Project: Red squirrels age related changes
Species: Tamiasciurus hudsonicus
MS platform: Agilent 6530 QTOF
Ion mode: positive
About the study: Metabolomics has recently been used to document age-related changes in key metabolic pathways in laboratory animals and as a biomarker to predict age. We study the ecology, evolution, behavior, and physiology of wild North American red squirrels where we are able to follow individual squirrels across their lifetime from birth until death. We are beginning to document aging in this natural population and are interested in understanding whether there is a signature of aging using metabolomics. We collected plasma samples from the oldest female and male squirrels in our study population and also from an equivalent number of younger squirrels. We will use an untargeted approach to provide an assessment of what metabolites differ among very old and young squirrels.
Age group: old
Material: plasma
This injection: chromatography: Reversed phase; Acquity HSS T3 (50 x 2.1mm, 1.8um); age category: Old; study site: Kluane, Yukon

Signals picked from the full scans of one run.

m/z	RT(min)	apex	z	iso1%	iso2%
349.166	9.07	4.0e3	1	23	-
125.096	9.07	3.4e3	-	-	-
205.567	9.07	2.9e3	2	30	-
285.148	9.08	1.9e4	1	19	4
719.305	9.08	9.5e3	1	40	12
241.157	9.08	8.3e3	1	21	-
235.087	9.08	7.0e3	2	37	-
433.117	9.08	2.9e3	1	31	-
192.066	9.18	6.6e3	1	18	-
149.003	9.31	2.8e3	-	-	-
271.116	9.33	3.0e3	-	-	-
193.084	9.39	3.6e3	-	-	-
212.092	9.43	4.5e3	1	18	-
212.095	9.46	4.1e3	1	19	-
116.029	9.49	3.5e3	-	-	-
476.308	9.58	8.7e3	1	26	5
459.280	9.58	7.1e3	1	20	-
181.083	9.61	3.2e3	-	-	-
142.966	9.62	3.6e3	-	-	-
184.994	9.67	2.9e3	-	-	-
795.872	9.69	1.2e4	2	82	-
538.244	9.69	3.0e3	3	110	-
504.562	9.73	1.1e4	3	90	-
497.234	9.73	8.0e3	3	79	-
509.884	9.74	8.4e3	3	79	-
497.237	9.74	6.8e3	3	93	-
756.339	9.74	6.0e3	2	86	-
515.205	9.74	3.9e3	3	69	-
244.190	9.74	2.9e3	1	17	-
232.097	9.76	4.9e3	-	-	-
254.080	9.78	3.8e3	-	-	-
184.997	9.78	2.8e3	-	-	-
253.117	9.80	3.2e3	-	-	-
269.146	9.81	3.8e3	-	-	-
215.139	9.84	5.0e3	-	-	-
195.101	9.92	4.7e3	-	-	-
210.111	9.94	2.8e3	-	-	-
143.961	9.98	3.3e3	-	-	-
199.128	10.07	6.1e3	-	-	-
184.990	10.09	3.0e3	-	-	-
199.095	10.17	2.8e3	1	24	-
525.290	10.21	1.6e4	1	24	6
503.307	10.21	5.5e3	1	22	-
520.334	10.22	6.1e3	1	23	-
126.978	10.22	5.2e3	-	-	-
107.071	10.23	2.8e3	-	-	-
163.133	10.24	9.9e3	1	11	-
143.070	10.26	5.9e3	-	-	-
207.159	10.26	5.6e3	-	-	-
175.097	10.27	6.0e3	1	11	-
220.137	10.29	5.6e3	1	16	-
195.101	10.32	3.3e3	1	15	-
630.814	10.37	1.5e4	2	71	-
207.159	10.39	7.5e3	-	-	-
131.107	10.39	3.4e3	-	-	-
207.159	10.53	5.1e3	-	-	-
131.106	10.53	3.1e3	-	-	-
229.141	10.54	1.8e4	1	13	-
285.132	10.56	5.1e3	-	-	-
245.139	10.56	3.2e3	-	-	-
543.739	10.57	3.9e3	2	54	-
532.748	10.58	8.0e3	2	52	-
143.960	10.60	3.7e3	-	-	-
190.086	10.61	1.2e4	-	-	-
130.066	10.62	3.3e3	-	-	-
304.122	10.76	3.8e3	-	-	-
286.112	10.76	3.4e3	-	-	-
564.360	10.79	4.1e3	1	31	-
569.315	10.80	9.9e3	1	26	7
547.334	10.80	3.6e3	1	28	-
296.154	10.80	3.6e3	2	41	-
233.079	10.82	8.9e3	1	14	-
179.104	10.83	7.7e3	1	11	-
83.050	10.83	3.4e3	-	-	-
171.148	10.84	4.3e3	-	-	-
392.703	10.85	8.5e3	2	45	-
315.145	10.87	4.4e3	-	-	-
337.127	10.88	5.0e3	-	-	-
247.094	10.88	4.9e3	1	13	-
189.112	10.96	1.3e4	1	13	-
125.096	10.96	9.4e3	-	-	-
284.058	10.96	5.1e3	-	-	-
97.101	10.96	3.3e3	-	-	-
153.091	10.96	2.8e3	-	-	-
185.117	10.97	1.6e4	1	14	-
206.139	10.97	7.7e3	-	-	-
134.547	10.97	7.5e3	-	-	-
415.166	10.97	3.8e3	1	19	-
227.062	10.97	6.0e3	-	-	-
268.087	10.97	3.9e3	-	-	-
218.139	11.13	4.2e3	-	-	-
251.126	11.14	3.2e3	-	-	-
224.105	11.14	2.9e3	-	-	-
201.112	11.15	9.3e3	-	-	-
158.003	11.16	3.7e3	-	-	-
184.994	11.20	3.5e3	-	-	-
537.801	11.22	3.9e3	2	58	-
151.052	11.25	6.7e3	1	12	-
184.996	11.25	3.1e3	-	-	-
155.107	11.27	6.6e3	1	14	-
195.099	11.28	1.0e4	1	13	-
227.126	11.29	1.3e4	-	-	-
717.821	11.29	7.0e3	2	75	-
163.040	11.32	9.9e3	1	13	-
613.341	11.32	4.3e3	1	31	-
318.167	11.32	3.4e3	2	40	-
678.289	11.37	8.5e3	2	58	-
302.197	11.38	2.9e3	1	22	-
184.993	11.44	3.5e3	-	-	-
229.141	11.49	5.5e3	-	-	-
157.123	11.57	3.9e3	-	-	-
273.160	11.57	3.6e3	1	26	-
139.112	11.57	3.5e3	1	19	-
197.116	11.58	5.1e3	-	-	-
184.990	11.65	3.9e3	-	-	-
369.154	11.71	5.6e3	1	25	-
311.149	11.71	3.1e3	-	-	-
211.096	11.73	5.7e3	1	14	-
267.123	11.73	4.5e3	-	-	-
171.103	11.74	2.8e3	-	-	-
340.180	11.80	3.2e3	2	33	-
191.085	11.87	9.0e3	1	12	-
126.978	11.87	6.1e3	-	-	-
213.066	11.87	5.0e3	1	15	-
183.100	11.92	4.1e3	-	-	-
369.154	11.95	3.2e3	1	26	-
230.176	11.97	5.5e3	-	-	-
361.140	12.03	5.9e3	1	22	-
361.142	12.04	6.0e3	1	21	-
408.166	12.08	2.8e3	1	33	-
413.121	12.09	5.0e3	1	27	-
552.764	12.17	4.1e3	2	73	-
151.076	12.27	9.6e3	-	-	-
209.117	12.27	4.4e3	-	-	-
184.993	12.27	3.9e3	-	-	-
253.144	12.27	2.8e3	-	-	-
551.247	12.28	3.0e3	1	35	-
249.112	12.31	4.0e3	1	19	-
223.095	12.34	4.9e3	-	-	-
197.116	12.38	3.1e3	-	-	-
319.116	12.45	3.8e3	-	-	-
216.161	12.45	2.8e3	-	-	-
238.142	12.46	4.1e3	-	-	-
198.149	12.46	3.6e3	-	-	-
195.100	12.47	1.3e4	1	11	-
155.107	12.47	7.5e3	1	12	-
188.165	12.47	4.1e3	1	15	-
184.991	12.52	4.2e3	-	-	-
135.117	12.63	7.1e3	1	14	-
193.064	12.63	6.4e3	2	22	-
143.960	12.86	5.0e3	-	-	-
175.112	12.87	8.3e3	1	18	-
197.116	13.00	3.1e3	-	-	-
139.111	13.01	3.0e3	-	-	-
157.122	13.01	2.9e3	-	-	-
614.576	13.03	2.9e3	-	-	-
362.254	13.07	3.9e3	-	-	-
166.086	13.08	6.1e3	-	-	-
143.962	13.13	4.9e3	-	-	-
98.984	13.17	5.4e3	-	-	-
207.135	13.17	4.6e3	1	13	-
211.112	13.18	7.5e3	-	-	-
225.111	13.18	1.4e4	1	13	-
185.117	13.18	5.8e3	1	20	-
155.047	13.18	5.1e3	-	-	-
233.092	13.19	9.6e3	-	-	-
409.185	13.19	5.5e3	1	26	-
184.989	13.25	4.2e3	-	-	-
97.969	13.29	5.5e3	-	-	-
166.086	13.33	9.0e3	1	17	-
203.104	13.35	4.5e3	1	18	-
139.965	13.35	2.9e3	-	-	-
181.122	13.36	4.2e3	-	-	-
422.129	13.47	6.8e3	2	64	-
389.230	13.58	2.9e3	1	28	-
383.185	13.60	3.1e3	1	24	-
361.202	13.61	1.0e4	1	24	-
214.090	13.70	9.8e3	1	16	9
236.071	13.71	1.3e4	-	-	-
136.043	13.72	6.6e3	-	-	-
245.087	13.73	4.3e3	-	-	-
227.067	13.73	2.9e3	-	-	-
151.076	13.73	1.7e4	1	12	-
380.118	13.73	1.7e4	1	25	-
97.990	13.73	1.1e4	-	-	-
190.563	13.73	1.0e4	-	-	-
287.048	13.73	6.8e3	-	-	-
276.055	13.73	6.8e3	-	-	-
136.042	13.73	6.7e3	-	-	-
489.160	13.73	6.5e3	1	27	-
245.083	13.73	5.0e3	2	30	-
289.052	13.73	4.9e3	-	-	-
165.091	13.73	3.9e3	-	-	-
386.086	13.73	3.7e3	-	-	-
395.084	13.73	3.6e3	-	-	-
354.056	13.73	3.3e3	-	-	-
371.120	13.73	3.2e3	1	25	-
248.049	13.73	2.9e3	-	-	-
277.041	13.74	1.4e4	1	19	-
422.129	13.74	1.1e4	2	59	-
